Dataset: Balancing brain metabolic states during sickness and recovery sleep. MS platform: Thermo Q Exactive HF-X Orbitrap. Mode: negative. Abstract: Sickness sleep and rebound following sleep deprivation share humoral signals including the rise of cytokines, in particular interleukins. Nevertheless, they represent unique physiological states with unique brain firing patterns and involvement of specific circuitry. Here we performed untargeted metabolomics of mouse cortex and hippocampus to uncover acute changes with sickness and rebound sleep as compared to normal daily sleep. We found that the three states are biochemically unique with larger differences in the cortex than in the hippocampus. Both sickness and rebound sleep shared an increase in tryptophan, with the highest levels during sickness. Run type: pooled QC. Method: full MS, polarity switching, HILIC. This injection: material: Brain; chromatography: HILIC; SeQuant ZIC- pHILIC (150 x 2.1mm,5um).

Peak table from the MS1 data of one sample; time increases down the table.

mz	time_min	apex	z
89.018	3.36	4.9e6	1
128.035	3.36	2.5e6	1
89.039	3.36	7.7e5	-
89.008	3.36	6.9e5	-
138.019	3.38	2.9e6	-
221.012	3.38	6.7e5	-
236.005	3.41	6.9e5	-
156.963	3.41	5.2e5	-
115.076	3.43	4.2e6	-
273.076	3.45	7.9e5	-
163.061	3.45	3.3e5	-
88.780	3.49	1.2e6	-
121.029	3.52	4.0e6	-
71.014	3.52	1.4e6	-
83.025	3.52	7.4e5	-
133.052	3.54	3.6e5	-
87.009	3.56	4.5e6	-
179.056	3.56	9.6e5	-
106.041	3.58	4.7e6	-
109.041	3.58	8.3e5	-
136.051	3.58	5.1e5	-
115.021	3.58	3.5e5	-
263.041	3.58	2.9e5	-
89.269	3.60	1.2e6	-
289.037	3.60	7.3e5	-
115.076	3.62	4.1e6	-
186.045	3.62	4.1e6	-
160.061	3.62	6.6e5	-
288.986	3.62	3.1e5	-
181.050	3.64	1.9e6	-
163.062	3.64	3.6e5	-
129.019	3.67	3.5e6	-
377.040	3.67	7.4e5	-
76.970	3.67	6.0e5	-
270.975	3.67	4.0e5	-
107.061	3.67	3.4e5	-
157.123	3.69	3.9e6	-
191.020	3.69	3.1e6	-
221.012	3.69	1.4e6	-
178.018	3.69	1.2e6	-
93.034	3.71	3.9e6	-
135.045	3.71	5.7e5	-
223.119	3.71	4.9e5	-
107.036	3.75	1.7e6	-
132.057	3.75	9.9e5	-
121.052	3.75	7.3e5	-
134.036	3.75	5.6e5	-
122.036	3.75	3.4e5	-
121.029	3.77	4.0e6	-
87.045	3.77	3.5e6	-
103.040	3.79	2.9e6	-
89.031	3.79	2.3e6	-
125.024	3.79	3.3e5	-
129.092	3.81	2.4e6	-
198.954	3.81	3.4e5	-
130.051	3.81	3.0e5	-
101.061	3.82	4.4e6	-
83.025	3.82	1.5e6	-
109.041	3.82	1.4e6	-
82.041	3.82	5.6e5	-
119.035	3.82	4.8e5	-
148.051	3.82	3.9e5	-
163.062	3.82	3.7e5	-
120.057	3.82	3.5e5	-
111.056	3.82	3.4e5	-
105.046	3.82	3.1e5	-
73.029	3.84	2.1e6	-
121.029	3.86	4.3e6	-
89.032	3.86	1.6e6	-
89.031	3.88	1.4e6	-
135.050	3.90	1.6e6	-
96.969	3.90	1.5e6	-
372.970	3.90	3.7e5	-
157.123	3.92	4.1e6	-
87.045	3.92	3.7e6	-
103.040	3.92	2.7e6	-
128.035	3.92	2.4e6	-
91.029	3.92	1.3e6	-
239.044	3.92	1.2e6	-
86.025	3.92	3.7e5	-
110.036	3.92	3.4e5	-
89.031	3.94	1.3e6	-
129.019	3.96	4.6e6	-
169.017	3.96	1.7e6	1
134.059	3.96	4.9e5	-
134.034	3.96	3.9e5	-
73.029	3.97	2.0e6	-
107.036	3.97	1.2e6	-
121.052	3.97	4.7e5	-
163.063	3.97	4.2e5	-
89.018	3.97	4.0e5	-
364.107	3.97	3.5e5	-
417.117	3.99	5.8e5	1
134.052	3.99	2.9e5	-
129.092	4.01	2.5e6	-
90.028	4.01	2.0e6	-
85.029	4.01	1.3e6	-
157.123	4.03	3.9e6	-
128.035	4.03	2.6e6	-
166.994	4.03	1.2e6	-
121.029	4.05	4.0e6	-
135.044	4.05	1.8e6	-
540.176	4.05	4.5e5	-
143.108	4.07	3.3e6	-
288.071	4.07	4.8e5	-
637.160	4.07	3.3e5	1
533.186	4.09	2.6e6	1
107.036	4.09	1.1e6	-
448.040	4.09	7.1e5	1
541.172	4.11	1.7e6	1
477.177	4.11	1.1e6	-
187.042	4.11	3.2e5	-
101.061	4.12	4.6e6	-
121.029	4.12	4.0e6	-
96.970	4.12	1.5e6	-
84.009	4.12	1.3e6	-
466.102	4.12	7.0e5	1
91.022	4.14	4.8e6	-
93.034	4.14	3.6e6	-
138.019	4.14	3.6e6	-
143.108	4.14	3.4e6	-
129.092	4.14	2.5e6	-
73.029	4.14	2.1e6	-
166.994	4.14	1.3e6	-
152.002	4.14	9.9e5	-
134.044	4.14	7.1e5	-
140.986	4.14	4.9e5	-
85.029	4.16	1.2e6	-
134.034	4.16	6.5e5	-
134.059	4.18	4.6e5	-
115.040	4.20	9.3e5	-
91.030	4.20	7.4e5	-
82.041	4.20	5.7e5	-
133.052	4.20	3.4e5	-
121.029	4.22	4.0e6	-
115.076	4.26	4.8e6	-
116.035	4.26	5.4e5	-
91.022	4.27	4.6e6	-
143.108	4.27	3.3e6	-
135.066	4.27	2.2e6	-
101.061	4.29	4.4e6	-
294.993	4.29	6.0e5	-
96.977	4.29	4.6e5	-
93.034	4.31	3.6e6	-
76.970	4.31	5.9e5	-
109.041	4.33	1.3e6	-
84.009	4.33	1.2e6	-
132.057	4.33	7.6e5	-
91.030	4.33	6.1e5	-
163.062	4.33	4.7e5	-
136.051	4.33	4.2e5	-
121.052	4.33	4.2e5	-
145.052	4.33	3.7e5	-
133.052	4.33	3.2e5	-
105.046	4.33	3.0e5	-
91.040	4.35	4.8e6	-
112.052	4.35	3.0e6	1
285.074	4.35	1.3e6	1
315.085	4.35	1.1e6	1
129.092	4.41	2.4e6	-
135.945	4.41	1.0e6	-
73.029	4.48	2.1e6	-
135.079	4.48	4.9e5	-
410.149	4.48	3.2e5	-
72.993	4.50	3.3e5	-
239.040	4.52	1.3e6	-
155.010	4.52	6.2e5	-
147.030	4.52	4.0e5	-
335.079	4.54	8.4e5	1
238.043	4.54	4.1e5	-
383.099	4.54	3.1e5	-
71.014	4.56	1.0e6	-
135.053	4.56	9.7e5	-
135.079	4.56	8.4e5	-
135.063	4.56	6.6e5	-
177.022	4.56	5.7e5	-
354.140	4.56	4.3e5	-
174.041	4.58	1.5e6	-
423.185	4.58	5.4e5	1
171.043	4.58	4.2e5	-
271.140	4.58	3.4e5	-
297.153	4.58	2.9e5	-
91.040	4.59	4.7e6	-
121.029	4.59	4.2e6	-
93.034	4.59	3.7e6	-
138.019	4.59	3.5e6	-
278.129	4.59	1.5e6	1
96.970	4.59	1.5e6	-
161.063	4.59	4.7e5	-
123.022	4.59	4.1e5	-
264.109	4.59	3.6e5	-
422.189	4.59	3.1e5	-
179.056	4.61	1.1e6	1
181.072	4.61	4.8e5	-
195.087	4.61	3.4e5	-
85.029	4.63	2.7e6	1
69.035	4.63	1.7e6	-
103.040	4.63	9.8e5	-
253.129	4.63	9.2e5	-
125.002	4.63	3.9e5	-
94.990	4.63	3.8e5	-
166.051	4.63	3.5e5	-
116.928	4.63	3.4e5	-
129.092	4.65	2.7e6	-
134.049	4.65	1.2e6	-
115.040	4.65	9.6e5	-
135.079	4.67	1.2e6	1
79.957	4.67	5.6e5	-
126.987	4.69	2.8e6	-
143.108	4.71	3.4e6	-
84.009	4.71	1.4e6	-
135.080	4.71	9.6e5	-
112.985	4.71	8.6e5	-
135.054	4.71	7.7e5	-
135.070	4.71	7.3e5	-
135.070	4.71	5.9e5	-
124.989	4.71	5.4e5	-
125.003	4.71	4.8e5	-
125.991	4.71	4.3e5	-
299.008	4.71	3.0e5	-
405.124	4.71	2.9e5	-
387.122	4.73	5.4e5	1
126.995	4.73	4.9e5	-
106.981	4.73	4.9e5	-
372.105	4.73	4.6e5	-
195.044	4.73	3.4e5	-
219.175	4.74	2.9e6	-
125.995	4.74	1.1e6	-
336.079	4.74	9.1e5	1
124.980	4.74	4.5e5	-
135.078	4.74	4.0e5	-
145.052	4.74	3.9e5	-
123.022	4.78	5.4e5	-
244.065	4.80	1.5e6	-
151.040	4.80	6.7e5	-
317.018	4.80	5.2e5	-
370.064	4.80	3.9e5	-
124.994	4.84	3.6e5	-
121.029	4.86	4.2e6	-
93.034	4.86	3.8e6	-
369.061	4.86	3.7e6	-
255.233	4.86	3.6e6	-
109.041	4.86	1.8e6	-
83.025	4.86	1.4e6	-
454.150	4.86	7.0e5	1
163.062	4.86	5.2e5	-
134.036	4.86	4.5e5	-
110.036	4.86	4.2e5	-
495.117	4.86	3.6e5	1
122.036	4.86	3.0e5	-
101.061	4.88	4.8e6	-
107.036	4.88	1.4e6	-
91.030	4.88	1.2e6	-
132.057	4.88	1.1e6	-
110.025	4.88	7.5e5	1
120.057	4.88	6.8e5	-
145.052	4.88	6.8e5	-
130.041	4.88	6.4e5	-
148.051	4.88	6.4e5	-
133.052	4.88	6.1e5	-
105.046	4.88	5.7e5	-
121.052	4.88	5.3e5	-
136.051	4.88	5.2e5	-
118.041	4.88	4.7e5	-
119.035	4.88	4.3e5	-
131.036	4.88	3.7e5	-
157.052	4.88	3.5e5	-
150.067	4.88	3.4e5	-
124.989	4.88	3.3e5	-
147.067	4.88	3.3e5	-
159.068	4.88	3.1e5	-
135.031	4.91	1.5e6	-
174.099	4.91	6.6e5	-
164.072	4.93	1.0e6	-
121.029	4.95	4.3e6	-
143.108	4.95	3.5e6	-
283.264	4.95	2.7e6	-
85.029	4.95	1.4e6	-
84.009	4.95	1.2e6	-
112.985	4.95	8.3e5	-
245.078	4.95	5.1e5	-
144.030	4.95	4.3e5	-
96.970	4.97	1.5e6	-
315.003	4.97	4.3e5	-
146.046	5.03	1.1e6	-
102.056	5.03	7.0e5	-
329.048	5.03	3.0e5	-
85.029	5.05	1.3e6	-
132.057	5.05	1.1e6	-
92.025	5.05	7.4e5	-
91.030	5.05	6.6e5	-
145.052	5.05	4.4e5	-
96.977	5.05	4.2e5	-
110.036	5.05	3.9e5	-
150.067	5.05	3.9e5	-
133.052	5.05	3.7e5	-
111.056	5.05	3.6e5	-
105.046	5.05	3.2e5	-
130.041	5.05	2.9e5	-
165.075	5.08	8.4e5	-
328.045	5.10	2.7e6	-
101.061	5.12	4.7e6	-
143.108	5.12	3.4e6	-
173.095	5.12	8.6e5	-
346.119	5.12	3.8e5	1
87.045	5.14	3.9e6	-
129.092	5.14	2.7e6	-
112.985	5.14	7.8e5	-
107.036	5.16	1.9e6	-
121.052	5.16	8.0e5	-
163.062	5.16	5.9e5	1
148.051	5.16	5.7e5	-
122.036	5.16	4.6e5	-
171.068	5.16	3.0e5	-
84.009	5.18	1.3e6	-
82.041	5.18	4.9e5	-
173.095	5.20	1.3e6	-
193.072	5.20	1.3e6	-
138.019	5.21	3.6e6	-
73.029	5.21	2.3e6	-
217.083	5.21	2.1e6	1
146.046	5.21	2.1e6	-
189.040	5.21	1.0e6	1
111.009	5.21	7.8e5	-
322.114	5.21	5.3e5	1
156.075	5.21	4.0e5	-
121.029	5.23	4.3e6	-
255.233	5.25	4.2e6	-
143.108	5.25	3.4e6	-
173.095	5.25	1.1e6	-
96.970	5.27	1.5e6	-
85.029	5.27	1.3e6	-
112.985	5.27	8.1e5	-
189.040	5.29	1.1e6	-
107.036	5.33	1.3e6	-
132.057	5.33	9.4e5	-
121.052	5.33	6.6e5	-
163.062	5.33	5.0e5	-
148.051	5.33	4.8e5	-
122.036	5.33	4.1e5	-
118.041	5.33	3.4e5	-
145.052	5.35	5.9e5	-
130.041	5.35	5.0e5	-
107.044	5.35	4.1e5	-
133.052	5.35	4.1e5	-
235.082	5.37	1.3e6	-
166.994	5.37	1.2e6	-
151.040	5.37	6.3e5	-
121.052	5.44	3.7e6	-
109.041	5.44	3.7e6	1
145.052	5.44	2.8e6	-
163.062	5.44	2.7e6	-
148.052	5.44	2.3e6	-
134.036	5.44	2.3e6	-
171.067	5.44	2.0e6	-
82.041	5.44	1.9e6	-
133.052	5.44	1.7e6	-
159.068	5.44	1.6e6	-
131.036	5.44	1.6e6	-
136.051	5.44	1.6e6	-
83.025	5.44	1.5e6	-
122.036	5.44	1.5e6	-
157.052	5.44	1.5e6	-
150.067	5.44	1.3e6	-
147.068	5.44	1.3e6	-
173.083	5.44	1.3e6	-
120.057	5.44	1.3e6	-
91.030	5.44	1.2e6	-
175.062	5.44	1.2e6	-
177.078	5.44	1.1e6	-
118.041	5.44	1.1e6	-
124.051	5.44	1.1e6	-
108.020	5.44	1.0e6	-
130.041	5.44	8.7e5	-
189.078	5.44	8.6e5	-
162.067	5.44	8.1e5	-
186.078	5.44	7.7e5	-
172.063	5.44	7.4e5	-
202.073	5.44	7.1e5	-
149.047	5.44	7.1e5	-
179.057	5.44	7.0e5	-
200.094	5.44	6.9e5	-
105.046	5.44	6.8e5	-
243.062	5.44	6.6e5	-
134.072	5.44	6.5e5	-
138.067	5.44	6.5e5	-
146.072	5.44	6.2e5	-
161.047	5.44	6.1e5	-
110.036	5.44	5.4e5	-
187.062	5.44	4.9e5	-
185.083	5.44	4.7e5	-
160.052	5.44	4.6e5	-
173.047	5.44	4.6e5	-
95.025	5.44	4.5e5	-
201.078	5.44	4.5e5	-
144.057	5.44	4.3e5	-
164.047	5.44	4.3e5	-
108.057	5.44	4.2e5	-
140.046	5.44	4.1e5	-
125.036	5.44	3.9e5	-
